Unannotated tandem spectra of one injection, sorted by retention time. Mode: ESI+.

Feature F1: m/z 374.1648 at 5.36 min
149.059	100
105.034	22
150.064	14
315.123	3

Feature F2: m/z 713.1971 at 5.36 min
399.074	100
417.090	47
149.060	30
197.010	26
400.078	25
179.001	17
556.149	13
150.064	13
267.055	12
105.034	11
418.087	11
250.044	10
535.327	9
400.243	9

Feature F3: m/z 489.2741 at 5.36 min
334.097	100
105.034	18
149.059	13
335.098	11
160.990	7
179.001	6
197.012	5
215.021	4

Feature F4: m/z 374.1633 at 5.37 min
149.060	100
150.061	24
105.033	24
106.038	8
269.264	4

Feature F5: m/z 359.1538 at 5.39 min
149.060	100
105.033	22
163.076	18
150.064	9
343.245	7
147.077	6
106.036	5
164.079	4
119.093	4
263.122	3
118.088	3
155.108	3
186.900	3
139.115	3

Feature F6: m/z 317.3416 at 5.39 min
149.060	100
105.034	28
150.063	17
106.036	6

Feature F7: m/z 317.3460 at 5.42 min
149.060	100
150.063	26
105.033	23
263.235	4
281.256	3

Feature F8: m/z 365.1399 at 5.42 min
365.136	100
209.150	9
304.146	6
296.997	6
323.162	6
349.232	6
234.115	6
243.102	6
202.137	5
220.124	5
229.111	5
281.168	5
250.012	5
311.260	5

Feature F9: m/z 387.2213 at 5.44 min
191.107	100
237.148	80
135.082	23
173.096	20
192.111	19
238.148	16
147.082	16
369.272	15
159.078	10
148.081	8
105.070	8
115.056	7
144.057	7
371.242	7

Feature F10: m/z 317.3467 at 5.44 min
149.060	100
105.033	25
150.063	15
129.057	10
151.070	9
245.227	8
106.037	8
193.172	6
155.141	6
129.088	5
137.131	5
158.102	5
159.968	5
207.172	5

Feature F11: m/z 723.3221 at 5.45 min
337.106	100
338.107	21
409.197	10
410.198	7
645.308	7
155.080	6
339.117	6
345.210	6
340.250	5
336.221	5
414.233	4
707.336	4
95.088	4
171.122	4

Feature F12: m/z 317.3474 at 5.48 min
149.060	100
105.032	20
150.063	18
106.037	14
114.951	7
136.127	7
192.003	7
209.141	7
227.123	7
300.202	7
227.015	7
253.112	7
315.201	7
97.971	7

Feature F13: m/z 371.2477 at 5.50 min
371.243	100
127.112	46
130.051	22
125.095	18
171.101	18
227.128	14
228.132	13
147.076	13
189.109	13
223.199	12
311.128	12
369.268	12
131.056	10
251.167	9

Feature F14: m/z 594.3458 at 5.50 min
337.105	100
311.123	30
338.104	22
335.219	9
120.021	7
142.942	7
337.313	6
227.132	6
295.748	6
390.247	6
392.222	6
508.486	6
78.987	6
192.880	6

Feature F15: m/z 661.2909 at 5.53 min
661.284	100
453.247	12
227.132	9
415.233	8
643.240	6
131.072	6
337.102	6
455.262	6
624.335	6
641.390	6
383.200	5
643.419	5
619.226	5
266.221	5

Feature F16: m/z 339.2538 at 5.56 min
337.106	100
99.084	9
299.177	8
158.037	7
163.073	6
178.909	6
223.164	6
279.187	6
308.300	6
315.124	6
337.234	6
209.147	6

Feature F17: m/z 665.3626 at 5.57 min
665.356	100
663.291	24
662.285	20
380.264	18
379.248	18
193.016	17
301.206	16
129.056	15
279.094	14
579.277	14
337.104	14
302.207	11
661.290	11
162.107	11

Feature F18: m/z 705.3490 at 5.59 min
705.348	100
365.135	26
619.271	10
366.139	8
351.225	8
367.137	7
397.199	7
251.121	6
323.195	6
395.097	6
533.192	6
620.274	6
267.045	6
139.111	6

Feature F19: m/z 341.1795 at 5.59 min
191.106	100
325.144	28
135.081	23
163.074	22
173.097	21
133.066	18
105.070	16
105.034	13
192.111	10
145.069	9
326.148	9
147.079	9
339.178	8
129.070	6

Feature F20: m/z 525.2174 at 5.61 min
191.106	100
363.149	100
173.101	67
373.273	58
507.338	58
199.179	56
443.344	54
357.188	52
228.157	50
241.152	50
295.235	50
315.229	50
376.186	50
97.097	48

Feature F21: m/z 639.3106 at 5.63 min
343.210	100
301.197	57
215.128	52
475.194	50
129.090	45
621.287	39
361.219	26
111.044	24
175.004	23
344.213	17
193.013	14
600.300	13
637.319	13
493.192	12

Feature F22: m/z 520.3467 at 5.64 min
520.340	100
184.073	32
125.002	20
105.034	17
163.074	13
104.107	13
502.330	13
164.087	10
303.235	10
207.065	9
154.093	8
252.142	8
239.121	8
258.105	8

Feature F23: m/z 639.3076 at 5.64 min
129.092	100
301.200	94
343.211	87
344.215	43
621.292	41
215.127	39
361.218	39
622.290	28
475.196	21
175.003	18
362.222	18
476.197	16
302.204	15
129.055	15

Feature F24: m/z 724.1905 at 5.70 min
376.065	100
371.107	45
182.059	19
354.083	18
372.113	14
155.016	10
373.110	10
134.098	7
356.082	7
367.150	7
713.422	7
384.242	6
365.130	6
366.137	6

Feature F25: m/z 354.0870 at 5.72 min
155.017	100
91.055	15
154.029	13
92.058	9
182.066	9
156.017	8
106.069	7
354.083	6
319.156	5
198.058	5
227.126	5
135.095	5
134.057	4
134.099	4

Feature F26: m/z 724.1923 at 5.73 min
376.065	100
371.108	82
354.082	54
155.016	21
372.115	16
182.063	14
373.106	10
355.085	9
356.078	7
91.056	5
377.065	5
365.137	4
133.091	4
134.097	4

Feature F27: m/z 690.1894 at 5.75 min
337.104	100
338.110	27
365.137	12
376.067	10
366.140	10
227.204	8
227.174	6
435.065	6
339.106	6
339.166	6
158.110	5
339.134	5
340.251	5
334.216	5

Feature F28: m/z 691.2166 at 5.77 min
365.134	100
365.033	49
366.139	28
526.076	12
366.036	11
164.077	10
525.585	10
430.999	9
399.001	7
367.141	7
525.100	7
449.030	5
203.175	5
324.757	5

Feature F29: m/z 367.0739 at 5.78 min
327.078	100
328.080	25
152.061	15
364.062	9
365.135	8
349.055	6
154.074	4
233.041	4
248.974	4
215.026	4
355.057	3
334.070	3
153.066	3

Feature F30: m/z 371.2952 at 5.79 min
328.081	100
130.050	61
327.079	54
147.077	54
129.066	28
329.082	19
225.223	13
101.071	11
131.056	9
152.059	9
109.101	8
153.068	8
330.091	8
168.059	7

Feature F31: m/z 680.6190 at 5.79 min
350.064	100
351.066	65
349.060	51
517.073	28
327.078	20
677.132	17
363.042	15
372.049	15
352.067	12
527.079	10
517.575	9
526.082	8
680.612	8
518.078	7

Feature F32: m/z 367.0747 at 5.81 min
327.079	100
328.083	18
365.138	11
355.062	8
364.061	7
215.025	7
349.064	7
153.071	7
154.071	6
365.073	5
152.061	5
168.057	5
107.055	4
228.089	4

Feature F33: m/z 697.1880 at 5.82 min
327.078	100
376.063	59
371.112	22
354.085	21
155.018	20
328.078	16
233.034	15
251.044	12
372.109	10
153.069	9
154.029	9
227.199	9
349.058	8
215.033	7

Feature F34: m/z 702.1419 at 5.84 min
376.064	100
377.069	34
378.059	16
349.059	13
351.177	13
327.079	10
227.203	9
268.170	7
328.081	6
321.162	6
329.086	5
129.088	5
352.183	5
393.696	5

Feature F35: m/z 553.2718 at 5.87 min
129.091	100
407.171	16
174.999	15
261.078	14
535.253	12
321.103	11
551.353	9
408.173	9
130.094	7
313.270	7
227.204	6
493.236	6
536.262	6
262.078	6

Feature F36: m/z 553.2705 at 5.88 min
129.091	100
261.078	55
535.254	26
407.169	25
175.004	18
130.095	16
262.075	13
536.252	10
408.169	10
321.099	9
263.078	8
550.405	7
178.112	7
215.167	7

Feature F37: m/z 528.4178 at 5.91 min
511.380	100
512.389	29
177.113	20
229.213	20
371.226	19
362.127	18
133.085	17
355.146	14
405.326	11
273.246	9
221.138	9
513.394	9
265.165	7
134.089	7

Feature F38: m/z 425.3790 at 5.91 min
322.309	100
323.313	26
283.175	18
133.083	11
423.338	11
365.138	10
229.217	10
177.112	9
117.092	8
221.139	8
121.064	8
273.239	7
153.137	7
171.119	7

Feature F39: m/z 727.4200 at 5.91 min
385.267	100
381.110	18
386.271	18
382.108	13
196.094	12
387.265	8
365.136	8
725.452	6
163.078	6
383.114	5
197.102	5
311.200	5
163.118	5
218.126	4

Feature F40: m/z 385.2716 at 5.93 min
385.267	100
196.096	35
138.090	23
327.076	18
237.219	13
161.088	9
243.144	9
219.211	8
168.054	7
111.119	7
191.076	7
383.117	7
383.210	7
139.092	6

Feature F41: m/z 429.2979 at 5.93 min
182.115	100
323.314	100
258.997	97
197.014	72
345.027	69
105.036	67
155.082	67
125.094	64
133.097	64
131.081	61
163.070	61
277.005	61
373.277	61
387.190	61

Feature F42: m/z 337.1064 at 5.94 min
337.106	100
215.133	6
105.032	5
178.981	5
276.174	5
335.218	5
273.139	5
309.194	5
105.069	5
169.099	5
209.049	5
280.089	5
287.073	5
141.120	4

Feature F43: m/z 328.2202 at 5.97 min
152.063	100
168.058	52
285.281	51
153.068	44
227.083	32
309.243	31
147.009	27
312.341	27
200.168	26
228.101	25
171.103	24
211.986	24
249.952	24
277.222	24

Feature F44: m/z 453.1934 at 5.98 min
453.188	100
273.170	14
317.198	12
428.185	9
451.314	8
435.313	7
112.089	7
133.085	7
281.152	7
164.075	6
143.106	6
397.310	6
165.087	6
215.121	6

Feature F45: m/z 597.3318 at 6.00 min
597.325	100
579.279	4
475.201	3
580.294	2
386.095	2
589.922	2
589.447	2
355.183	2
142.074	2
149.029	2
174.995	2
133.085	1
147.071	1
150.116	1

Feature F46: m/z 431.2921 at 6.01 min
431.287	100
169.058	15
365.134	12
233.091	10
258.988	10
202.071	10
424.282	10
378.221	9
423.253	9
285.176	9
429.301	9
420.798	8
428.710	8
167.065	8

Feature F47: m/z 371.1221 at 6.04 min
163.075	100
105.033	75
368.138	10
106.036	9
164.079	8
311.095	8
209.028	7
293.035	7
212.983	6
315.053	6
253.018	6
295.051	5
129.059	5
176.986	5

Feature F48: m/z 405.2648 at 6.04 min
405.261	100
163.074	63
365.132	42
164.081	23
366.143	13
105.031	10
206.990	10
167.052	9
106.036	8
305.057	8
207.036	8
244.078	8
107.082	7
121.106	7

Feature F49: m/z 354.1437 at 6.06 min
354.140	100
163.076	29
105.034	19
331.176	8
177.095	7
183.033	7
253.093	7
292.811	7
293.117	7
335.277	7
293.250	7
106.038	6
164.077	6
198.050	6

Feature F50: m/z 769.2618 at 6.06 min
427.107	100
445.118	36
428.114	31
105.032	19
197.013	18
160.990	17
164.082	15
365.130	15
163.075	15
446.115	14
431.093	12
283.050	11
399.113	11
426.243	9

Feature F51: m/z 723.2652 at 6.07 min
381.108	100
382.112	26
383.111	14
553.184	5
555.208	4
379.152	3

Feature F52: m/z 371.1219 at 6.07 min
163.075	100
105.033	65
106.039	30
353.266	22
369.112	12
369.143	11
309.098	11
310.094	11
293.030	11
337.019	9
368.141	8
358.051	8
230.998	7
206.164	7

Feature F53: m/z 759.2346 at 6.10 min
421.233	100
422.237	32
435.088	28
365.138	21
399.249	16
419.284	14
417.077	12
197.005	11
163.075	10
221.054	10
421.309	9
233.024	9
436.095	9
321.145	9

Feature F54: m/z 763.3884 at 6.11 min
421.232	100
422.236	27
365.136	12
221.057	8
366.146	5
321.144	5
146.982	4

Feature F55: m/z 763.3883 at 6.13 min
421.231	100
422.237	26
365.139	18
435.084	14
437.078	13
436.091	12
221.134	10
141.092	10
321.142	9
163.119	9
298.239	9
350.187	9
440.100	9
760.225	9

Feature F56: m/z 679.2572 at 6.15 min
365.136	100
337.103	63
366.141	44
129.091	18
338.107	14
344.216	9
343.208	7
677.429	7
367.151	7
561.242	6
302.753	6
261.061	6
289.761	6
361.224	6

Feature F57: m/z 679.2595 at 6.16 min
365.135	100
337.105	23
366.137	16
338.109	9
117.088	4
129.089	4
343.217	4
367.139	3
135.083	3

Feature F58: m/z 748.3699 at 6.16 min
748.364	100
619.278	11
401.235	11
341.195	11
129.094	11
403.284	10
337.099	9
323.188	8
383.207	8
575.218	8
661.280	8
233.006	7
169.076	6
199.143	6

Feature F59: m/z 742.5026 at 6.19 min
707.361	100
725.372	98
261.071	62
343.212	61
111.045	58
708.367	58
227.201	50
475.197	50
341.191	47
193.012	45
175.000	40
407.164	35
579.276	34
383.204	32

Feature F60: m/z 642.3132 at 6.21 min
335.125	100
313.143	67
205.087	47
149.024	23
365.138	13
314.147	10
91.055	9
239.070	9
206.089	7
366.142	7
98.099	6
149.060	6
487.181	6
573.160	5

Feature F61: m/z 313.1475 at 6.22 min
149.024	100
91.055	50
149.060	23
150.028	11
92.057	8
205.089	7
105.034	5
151.026	5
295.082	5
295.229	3

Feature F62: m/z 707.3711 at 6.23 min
365.136	100
366.138	48
367.141	16
175.001	15
669.425	8
129.052	8
669.461	8
689.308	8
193.124	7
221.134	7
261.043	7
418.188	7
505.299	7
560.188	7

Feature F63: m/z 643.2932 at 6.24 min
365.135	100
366.139	21
627.463	11
367.134	8
481.118	7
337.188	6
343.217	6
121.065	5
137.132	5
266.169	5
471.179	5
607.431	5
113.104	5
145.099	5

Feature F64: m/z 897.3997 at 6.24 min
491.230	100
533.236	99
811.308	85
405.163	73
769.306	59
129.090	51
492.235	48
654.804	43
193.015	42
858.391	42
175.004	40
473.213	38
604.228	38
194.020	36

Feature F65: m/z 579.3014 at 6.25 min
301.141	100
302.142	20
568.430	8
576.365	6
303.147	6
427.103	6
328.710	5
104.061	5
255.236	5
227.132	5
446.275	5
577.329	5
375.339	5
127.072	5

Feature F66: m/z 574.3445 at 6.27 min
149.023	100
279.159	93
301.139	62
205.085	61
280.160	19
437.207	17
150.025	16
206.087	15
437.712	6
121.030	5
539.317	4
435.144	4
319.165	4
167.031	4

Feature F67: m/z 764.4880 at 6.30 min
764.480	100
729.439	65
643.377	36
429.247	35
438.204	26
215.133	25
747.457	25
341.264	18
644.376	18
730.440	18
301.198	17
715.351	17
259.122	16
761.430	16

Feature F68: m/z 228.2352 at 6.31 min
228.232	100
163.942	28
194.106	10
149.059	9
186.110	9
135.947	8
204.965	8
114.987	7
143.962	7
101.942	7
144.000	7
173.130	7
181.954	7
204.123	7

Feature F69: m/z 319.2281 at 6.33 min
319.224	100
300.230	7
105.069	7
228.059	7
255.058	6
119.086	6
131.081	6
145.061	6
151.097	6
213.172	6
247.241	6
317.193	4

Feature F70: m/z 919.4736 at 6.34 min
919.470	100
789.989	57
677.978	51
321.927	32
565.959	30
545.954	26
341.194	21
433.945	19
247.932	17
319.936	16
619.271	16
301.202	15
453.952	14
341.938	13

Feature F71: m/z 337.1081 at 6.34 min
337.105	100
151.092	11
142.933	7
155.990	7
195.132	6
335.256	6
133.085	6
259.901	6
207.098	5
321.227	5

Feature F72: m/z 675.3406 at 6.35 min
675.333	100
365.137	22
379.149	22
337.109	16
366.134	14
105.032	11
243.157	10
155.097	9
249.117	9
409.915	9
121.104	9
175.129	9
175.103	8
213.163	8

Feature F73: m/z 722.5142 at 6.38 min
379.151	100
705.480	70
365.133	65
195.137	47
719.373	47
706.479	43
719.485	42
105.069	39
131.072	39
380.155	38
149.096	34
176.154	32
574.188	32
173.134	31

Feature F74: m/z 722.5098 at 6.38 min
722.506	100
379.151	44
365.136	37
705.472	22
706.480	12
121.065	11
135.083	9
199.121	8
319.218	8
381.110	8
596.531	7
347.254	7
494.060	7
129.072	7

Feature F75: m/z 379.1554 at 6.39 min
379.151	100
253.258	11
262.230	10
377.225	10
300.713	9
377.265	9
170.057	9
243.079	9
357.055	9
377.322	9
339.165	8
124.999	8
179.090	8
339.140	8

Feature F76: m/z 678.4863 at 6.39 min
678.476	100
365.136	71
337.100	34
661.449	27
379.152	18
676.336	18
366.139	15
339.114	13
411.212	13
663.467	13
535.295	11
335.252	11
291.233	10
265.171	10

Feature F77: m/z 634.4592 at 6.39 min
634.453	100
337.106	64
617.421	24
618.427	17
177.113	13
339.161	12
365.186	12
357.236	12
245.145	11
130.077	10
397.230	10
165.085	10
491.287	10
133.090	9

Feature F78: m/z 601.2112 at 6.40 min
601.203	100
365.138	10
149.060	7
594.425	6
415.242	6
323.097	5
468.740	5
339.239	5
301.278	5
381.105	5
165.079	5
177.116	5
299.246	5
593.916	5

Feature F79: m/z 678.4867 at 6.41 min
678.481	100
365.136	46
661.453	43
676.336	35
675.334	33
379.155	21
662.452	21
338.100	20
337.105	18
177.114	16
366.139	16
367.149	16
303.685	11
617.439	11

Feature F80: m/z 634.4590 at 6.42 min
634.453	100
617.426	29
618.438	10
491.288	10
221.138	9
337.108	9
201.154	9
133.084	8
309.187	8
355.194	8
121.067	7
261.091	6
399.226	6
217.023	6

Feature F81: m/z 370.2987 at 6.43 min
227.127	100
165.092	13
121.062	10
159.041	7
343.209	7
161.099	7
182.074	7
183.101	7
166.095	6
177.092	6
209.113	6
122.068	6
253.150	6
258.154	6

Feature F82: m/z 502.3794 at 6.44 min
485.349	100
359.206	62
502.373	61
407.334	56
486.351	44
360.208	29
291.232	22
133.085	19
408.345	16
209.115	14
177.113	14
424.357	13
149.095	11
335.261	10

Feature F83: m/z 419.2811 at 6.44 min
419.278	100
163.076	17
105.034	16
164.079	5
383.327	4
109.105	3
162.094	3
273.175	3
337.060	3
155.075	3
277.086	3
303.048	3
331.948	3
403.476	3

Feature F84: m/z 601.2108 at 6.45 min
601.205	100
319.228	5
133.085	4
381.093	4
505.295	4
144.076	4
598.398	4
232.124	4
271.060	4
343.762	4
594.424	4
599.348	4
210.117	4
323.740	4

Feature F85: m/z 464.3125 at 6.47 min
133.087	100
333.097	73
232.130	66
205.025	63
296.193	59
318.670	59
177.110	54
400.705	54
462.281	54
157.134	51
318.259	51
374.134	51
383.121	49
128.083	46

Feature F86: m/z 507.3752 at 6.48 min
498.853	100
499.354	79
501.336	36
429.323	34
414.754	18
424.365	18
257.244	17
498.365	16
499.853	14
505.312	14
177.116	13
111.117	12
199.124	12
357.796	12

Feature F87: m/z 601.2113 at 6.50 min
601.203	100
149.059	3
133.087	3
254.148	2
594.409	2
150.061	2
105.036	2
177.110	2
163.074	1
261.109	1
583.439	1
210.110	1
234.079	1
365.130	1

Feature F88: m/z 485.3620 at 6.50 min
476.846	100
479.322	50
479.825	32
477.343	27
482.405	22
483.846	21
477.847	19
384.231	13
392.753	12
210.114	12
289.159	12
133.089	11
475.341	11
221.137	10

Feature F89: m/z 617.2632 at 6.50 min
617.257	100
614.481	15
615.491	12
597.456	10
337.105	8
615.301	8
415.248	7
105.034	6
410.121	6
577.433	6
120.080	5
190.955	5
554.255	5
131.084	5

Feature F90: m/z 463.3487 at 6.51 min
454.830	100
463.342	62
455.331	57
457.310	48
457.812	30
458.316	21
362.218	17
461.837	16
133.086	15
455.833	14
461.281	12
370.738	11
371.239	11
362.720	11

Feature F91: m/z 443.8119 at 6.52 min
443.809	100
435.293	81
432.820	41
435.795	39
433.312	34
433.812	34
133.086	32
351.199	31
441.319	29
340.212	22
335.766	19
301.270	18
348.723	18
351.700	18

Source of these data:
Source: Homo sapiens
Instrument: maXis
Material: skin swab
Project: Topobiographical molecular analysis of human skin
